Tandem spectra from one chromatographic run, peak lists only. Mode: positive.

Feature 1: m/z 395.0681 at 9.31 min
80.945  145
107.082  82
255.138  132
328.121  132
337.109  1000
337.179  47
338.049  137
338.107  293
377.335  145
393.143  119

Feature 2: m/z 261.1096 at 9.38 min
207.130  80
261.110  1000

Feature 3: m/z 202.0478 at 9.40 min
201.961  106
202.038  1000

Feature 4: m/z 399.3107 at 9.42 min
163.079  37
262.120  67
299.122  32
299.165  138
327.211  78
337.100  50
338.103  91
351.311  75
397.267  99
399.305  1000

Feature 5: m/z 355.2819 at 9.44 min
149.060  102
164.986  76
202.072  72
291.931  36
294.362  32
321.246  106
335.307  104
338.225  36
339.341  57
353.176  70
355.280  1000

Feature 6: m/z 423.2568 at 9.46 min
152.992  299
180.987  1000
198.992  299
254.147  157
267.001  201
293.113  374
311.124  244
337.109  366
349.164  358
363.269  228
365.154  402
366.131  173
367.197  205
421.232  366

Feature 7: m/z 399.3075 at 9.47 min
163.074  77
186.125  116
227.129  71
242.186  56
250.013  100
293.160  93
297.799  54
318.260  70
337.098  127
366.138  102
379.342  68
397.304  46
399.311  1000

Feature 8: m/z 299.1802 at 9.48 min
125.059  125
137.100  169
141.124  192
169.126  144
183.105  144
184.117  214
216.034  141
227.116  240
235.166  156
253.250  147
254.181  153
254.244  204
283.212  220
299.176  1000

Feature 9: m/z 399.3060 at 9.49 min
94.075  624
109.070  472
131.120  288
163.080  176
226.107  408
233.074  344
283.156  424
337.078  424
337.104  1000
338.118  256
340.200  368
375.948  384
397.199  272
397.296  528

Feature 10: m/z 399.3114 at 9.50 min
149.061  126
337.100  77
338.074  51
381.338  75
397.195  107
397.281  73
399.307  1000

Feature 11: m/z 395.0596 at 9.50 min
80.949  128
165.125  159
169.083  102
226.939  73
227.053  39
335.224  31
337.110  1000
337.225  154
338.060  70
338.116  170
339.107  115
377.213  86
377.335  115
393.294  84

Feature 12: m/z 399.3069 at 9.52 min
186.980  119
232.073  128
263.255  76
269.113  114
337.085  81
337.111  131
338.072  83
338.097  78
397.271  59
399.309  1000

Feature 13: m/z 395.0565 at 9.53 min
80.926  176
80.951  40
124.088  136
264.998  117
267.137  120
326.171  96
335.192  106
336.980  42
337.105  1000
337.734  77
338.119  200
377.294  146

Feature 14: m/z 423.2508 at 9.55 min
180.978  1000
182.997  140
237.044  243
238.066  181
255.069  420
293.109  465
311.126  156
337.059  226
350.187  185
365.115  477
365.148  329
366.088  214
367.142  156
405.350  181

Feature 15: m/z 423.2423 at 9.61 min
162.983  101
180.959  109
180.993  1000
181.988  116
195.073  162
199.007  122
237.058  137
255.071  95
268.163  107
293.113  215
311.131  158
365.121  368
367.154  168
423.238  130

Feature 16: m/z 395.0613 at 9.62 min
80.950  175
89.056  190
257.135  206
301.195  143
337.039  162
337.103  1000
338.120  346
339.109  117
373.171  51
377.324  222
393.286  175

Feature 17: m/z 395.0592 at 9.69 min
130.068  82
175.068  47
195.117  49
196.109  47
207.030  49
217.139  49
337.103  1000
337.167  70
338.048  44
338.095  157
354.171  37
377.191  52
377.319  58
388.378  37

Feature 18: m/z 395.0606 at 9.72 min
80.924  31
159.121  103
212.124  110
289.284  120
336.133  153
337.099  1000
338.105  258
339.117  56
377.315  92
378.340  99
393.198  89
393.304  42

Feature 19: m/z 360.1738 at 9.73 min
96.080  127
124.080  136
161.066  101
163.025  65
163.074  1000
164.050  75
256.097  52
268.093  97
289.981  73
314.056  73
343.178  97

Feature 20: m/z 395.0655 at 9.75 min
151.002  238
195.112  273
250.301  156
281.178  137
319.225  133
337.023  145
337.100  1000
338.066  199
338.107  176
371.171  199
375.334  215
377.325  141
379.324  215
393.240  141

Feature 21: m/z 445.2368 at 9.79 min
259.037  93
260.042  109
277.045  84
333.109  78
336.099  49
337.109  73
337.770  31
338.731  40
389.149  180
443.242  80
443.333  217
443.355  186
445.237  1000

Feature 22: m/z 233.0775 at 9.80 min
174.099  1000

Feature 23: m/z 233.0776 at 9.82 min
151.945  101
190.893  129
233.081  1000

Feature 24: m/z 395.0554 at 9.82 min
147.970  81
197.081  167
275.272  140
310.715  39
337.029  149
337.105  1000
337.166  99
338.098  275
377.299  113

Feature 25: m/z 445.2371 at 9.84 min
107.969  225
133.078  130
159.007  243
233.067  167
259.024  174
279.126  167
315.085  333
333.089  196
337.110  330
358.111  167
371.163  185
389.165  235
443.330  648
445.235  1000

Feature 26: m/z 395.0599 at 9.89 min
184.885  133
190.908  44
191.073  94
233.067  74
269.087  99
325.201  89
337.100  1000
338.103  149
339.113  74
339.183  46
355.028  51
377.317  50
393.019  57
393.308  39

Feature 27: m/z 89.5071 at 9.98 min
78.002  108
86.968  180
86.987  198
87.006  1000
88.005  101

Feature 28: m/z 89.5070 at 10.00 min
81.933  98
87.003  1000
87.506  177

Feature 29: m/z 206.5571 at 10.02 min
84.963  140
104.997  79
105.033  1000
106.033  88
125.983  372
141.947  79
144.001  201
159.951  122
162.006  262
167.011  129
180.016  82
180.203  97
191.176  67
195.012  75

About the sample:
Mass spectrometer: maXis
Study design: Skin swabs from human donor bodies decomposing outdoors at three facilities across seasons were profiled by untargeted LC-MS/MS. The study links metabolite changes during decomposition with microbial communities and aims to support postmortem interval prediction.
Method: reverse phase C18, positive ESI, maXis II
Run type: pooled QC
Title: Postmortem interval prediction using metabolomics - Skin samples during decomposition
